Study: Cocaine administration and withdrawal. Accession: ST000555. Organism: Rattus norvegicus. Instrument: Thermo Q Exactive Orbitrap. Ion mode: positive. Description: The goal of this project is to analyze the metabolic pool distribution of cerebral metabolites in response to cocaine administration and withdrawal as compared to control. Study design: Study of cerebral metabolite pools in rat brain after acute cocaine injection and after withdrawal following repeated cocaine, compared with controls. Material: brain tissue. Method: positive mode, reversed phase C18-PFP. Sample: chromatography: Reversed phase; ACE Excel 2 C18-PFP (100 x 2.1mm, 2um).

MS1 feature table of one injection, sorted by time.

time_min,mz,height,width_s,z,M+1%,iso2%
2.04,447.0,6.2e4,2,-,-,-
2.04,488.9,5.9e4,2,-,-,-
2.04,630.6,4.5e4,2,-,-,-
2.04,767.9,4.5e4,2,1,46,-
2.04,731.8,3.4e4,3,-,-,-
2.04,446.2,3.3e4,2,-,-,-
2.05,473.2,8.7e4,2,1,26,-
2.05,698.8,6.6e4,2,1,31,-
2.05,380.3,6.2e4,3,-,-,-
2.05,203.1,4.9e4,3,-,-,-
2.05,756.7,3.8e4,2,1,59,-
2.05,749.2,3.5e4,2,-,-,-
2.05,178.1,3.3e4,3,-,-,-
2.05,342.0,1.1e5,2,1,28,-
2.05,578.4,1.1e5,2,-,-,-
2.05,257.1,1.0e5,2,-,-,-
2.05,428.0,4.9e4,2,-,-,-
2.05,289.9,3.3e4,2,-,-,-
2.05,364.0,3.1e4,5,-,-,-
2.06,212.1,9.0e4,2,-,-,-
2.06,409.7,6.1e4,3,-,-,-
2.06,545.7,4.2e4,2,-,-,-
2.06,233.2,3.9e4,2,-,-,-
2.06,491.7,3.8e4,4,-,-,-
2.07,665.9,9.4e4,2,-,-,-
2.07,229.1,7.1e4,2,-,-,-
2.07,351.3,5.1e4,2,-,-,-
2.07,232.2,4.9e4,2,-,-,-
2.07,211.3,4.0e4,2,-,-,-
2.07,213.0,3.4e4,5,-,-,-
2.07,234.1,3.2e4,8,-,-,-
2.07,303.2,3.1e4,2,-,-,-
2.07,210.2,9.5e4,2,-,-,-
2.07,598.0,5.3e4,1,-,-,-
2.07,264.0,5.0e4,2,-,-,-
2.07,315.2,4.7e4,3,-,-,-
2.07,628.8,4.1e4,2,-,-,-
2.07,279.2,3.6e4,19,-,-,-
2.07,629.6,3.4e4,3,-,-,-
2.07,147.1,3.4e4,41,-,-,-
2.08,96.1,1.2e5,14,-,-,-
2.08,551.1,8.0e4,2,1,35,-
2.08,293.4,5.6e4,2,1,25,-
2.08,429.2,4.3e4,2,1,36,-
2.08,290.3,3.5e4,2,-,-,-
2.08,98.0,3.0e4,18,-,-,-
2.09,261.1,4.7e4,2,-,-,-
2.09,375.4,4.6e4,2,-,-,-
2.09,152.2,3.4e4,19,-,-,-
2.09,458.0,3.4e4,4,1,45,-
2.09,657.4,9.2e4,2,-,-,-
2.09,329.4,5.1e4,2,-,-,-
2.10,368.1,1.0e5,2,1,21,-
2.11,238.2,1.2e5,2,-,-,-
2.11,237.2,6.2e4,2,-,-,-
2.11,408.0,3.1e4,3,-,-,-
2.11,679.2,3.1e4,3,-,-,-
2.11,645.7,8.1e4,3,-,-,-
2.11,509.7,7.7e4,3,1,40,-
2.11,195.1,6.9e4,8,-,-,-
2.11,257.1,3.3e4,4,-,-,-
2.11,371.0,3.2e4,9,-,-,-
2.12,402.6,4.8e4,3,-,-,-
2.12,937.3,4.8e4,2,1,54,-
2.13,624.9,1.1e5,4,-,-,-
2.13,744.0,5.9e4,2,1,25,-
2.13,374.6,5.6e4,2,-,-,-
2.13,295.1,5.0e4,2,-,-,-
2.13,471.2,4.7e4,4,-,-,-
2.13,553.2,3.6e4,2,-,-,-
2.13,393.2,4.2e4,2,-,-,-
2.14,367.5,5.0e4,2,-,-,-
2.14,129.2,3.3e4,19,-,-,-
2.14,161.2,3.1e4,19,-,-,-
2.15,423.5,4.9e4,3,-,-,-
2.15,252.2,3.2e4,3,-,-,-
2.15,259.2,4.8e4,2,-,-,-
2.16,501.2,4.9e4,2,-,-,-
2.16,499.2,4.8e4,2,1,36,-
2.16,614.5,3.3e4,2,-,-,-
2.17,445.6,5.2e4,3,-,-,-
2.17,253.2,7.8e4,2,-,-,-
2.17,280.1,3.5e4,5,-,-,-
2.18,256.1,9.6e4,6,-,-,-
2.18,95.7,7.1e4,7,-,-,-
2.19,192.2,1.1e5,2,-,-,-
2.19,213.0,8.5e4,2,-,-,-
2.19,403.0,7.0e4,2,-,-,-
2.19,599.5,4.6e4,1,1,38,-
2.19,391.1,4.3e4,2,1,39,-
2.19,191.3,4.1e4,3,-,-,-
2.20,194.2,9.5e4,3,-,-,-
2.20,193.2,8.1e4,2,-,-,-
2.20,435.9,5.1e4,1,-,-,-
2.20,417.3,5.0e4,2,-,-,-
2.20,354.1,4.8e4,1,-,-,-
2.20,399.2,1.4e5,1,-,-,-
2.20,412.8,9.1e4,2,-,-,-
2.20,625.4,4.0e4,2,-,-,-
2.20,926.4,3.3e4,3,-,-,-
2.21,918.0,6.3e4,1,-,-,-
2.21,820.3,4.7e4,1,-,-,-
2.21,321.8,3.7e4,2,-,-,-
2.21,743.5,3.6e4,3,-,-,-
2.21,426.8,3.1e4,3,-,-,-
2.21,348.9,1.4e5,1,1,33,-
2.21,430.9,1.3e5,2,1,12,-
2.21,223.2,1.2e5,10,-,-,-
2.21,281.2,1.2e5,1,-,-,-
2.21,117.3,4.5e4,41,-,-,-
2.21,412.3,4.4e4,3,-,-,-
2.21,916.0,4.4e4,1,-,-,-
2.21,265.0,4.2e4,3,-,-,-
2.21,913.9,4.0e4,2,-,-,-
2.21,384.8,3.9e4,4,-,-,-
2.21,443.0,3.4e4,3,-,-,-
2.22,471.5,8.4e4,3,1,46,-
2.22,335.2,6.1e4,3,-,-,-
2.22,869.9,4.8e4,2,1,81,-
2.22,339.1,3.5e4,4,-,-,-
2.23,95.6,4.4e4,8,-,-,-
2.23,239.2,3.6e4,2,-,-,-
2.23,164.1,8.5e4,2,-,-,-
2.23,147.2,5.9e4,4,-,-,-
2.23,298.2,4.2e4,2,-,-,-
2.24,259.3,6.3e4,3,-,-,-
2.24,267.2,3.3e4,4,-,-,-
2.25,359.4,4.2e4,2,-,-,-
2.25,456.5,4.4e4,2,-,-,-
2.25,457.5,4.2e4,2,-,-,-
2.25,173.1,3.3e4,20,-,-,-
2.26,431.1,7.1e4,2,-,-,-
2.26,646.1,6.3e4,3,-,-,-
2.27,295.1,5.7e4,2,1,18,-
2.27,200.1,5.5e4,3,-,-,-
2.27,431.7,5.1e4,2,-,-,-
2.27,645.7,3.2e4,2,-,-,-
2.27,225.1,5.1e4,2,-,-,-
2.28,162.1,5.6e4,19,-,-,-
2.28,204.2,4.5e4,7,-,-,-
2.28,229.2,4.1e4,3,-,-,-
2.28,552.2,4.1e4,2,-,-,-
2.28,620.9,3.4e4,2,1,40,-
2.29,324.3,3.0e4,2,-,-,-
2.30,367.9,1.3e5,2,1,12,-
2.30,611.5,4.2e4,2,-,-,-
2.31,221.3,1.2e5,7,-,-,-
2.31,764.4,5.4e4,2,1,36,-
2.31,481.9,5.1e4,2,-,-,-
2.32,249.2,6.5e4,9,-,-,-
2.33,300.3,9.9e4,2,-,-,-
2.33,222.2,6.7e4,5,-,-,-
2.33,364.2,3.9e4,3,1,35,-
2.33,206.1,6.5e4,2,-,-,-
2.33,282.2,4.1e4,3,-,-,-
2.34,507.8,8.0e4,2,-,-,-
2.35,225.9,1.1e5,2,-,-,-
2.35,194.1,9.9e4,2,-,-,-
2.35,274.0,8.1e4,2,-,-,-
2.35,96.0,7.0e4,4,-,-,-
2.35,460.2,6.7e4,2,1,33,16
2.35,281.2,5.6e4,3,-,-,-
2.35,476.5,3.4e4,3,-,-,-
2.35,306.2,1.1e5,2,-,-,-
2.35,176.1,5.7e4,2,-,-,-
2.36,137.2,5.0e4,3,-,-,-
2.36,295.1,4.9e4,3,-,-,-
2.37,574.2,4.4e4,2,-,-,-
2.37,925.2,3.8e4,2,-,-,-
2.37,136.2,3.5e4,19,-,-,-
2.37,469.1,7.4e4,2,-,-,-
2.38,87.2,5.8e4,17,-,-,-
2.38,144.4,4.8e4,4,-,-,-
2.39,199.1,9.6e4,12,-,-,-
2.39,216.1,6.3e4,12,-,-,-
2.39,542.5,4.6e4,3,-,-,-
2.39,813.4,8.3e4,2,-,-,-
2.39,975.8,6.0e4,2,-,-,-
2.39,292.3,5.2e4,2,-,-,-
2.39,697.4,4.7e4,3,1,59,-
2.39,303.3,3.2e4,3,-,-,-
2.40,610.3,5.9e4,6,-,-,-
2.40,543.2,5.1e4,2,1,34,-
2.40,248.1,4.6e4,2,-,-,-
2.40,956.0,3.1e4,2,1,74,-
2.41,976.8,7.0e4,2,1,29,-
2.41,698.0,6.0e4,5,-,-,-
2.41,814.5,5.1e4,3,-,-,-
2.41,611.2,4.7e4,2,-,-,-
2.41,704.1,3.8e4,2,-,-,-
2.41,319.2,3.6e4,2,-,-,-
2.41,345.1,3.4e4,2,-,-,-
2.41,683.2,3.1e4,5,1,44,-
2.42,686.2,4.2e4,2,-,-,-
2.43,395.4,4.3e4,4,-,-,-
2.43,527.1,3.2e4,4,-,-,-
2.44,413.1,1.3e5,2,1,22,10
2.44,262.1,1.0e5,2,-,-,-
2.44,526.8,3.9e4,5,1,43,30
2.44,89.3,3.5e4,16,-,-,-
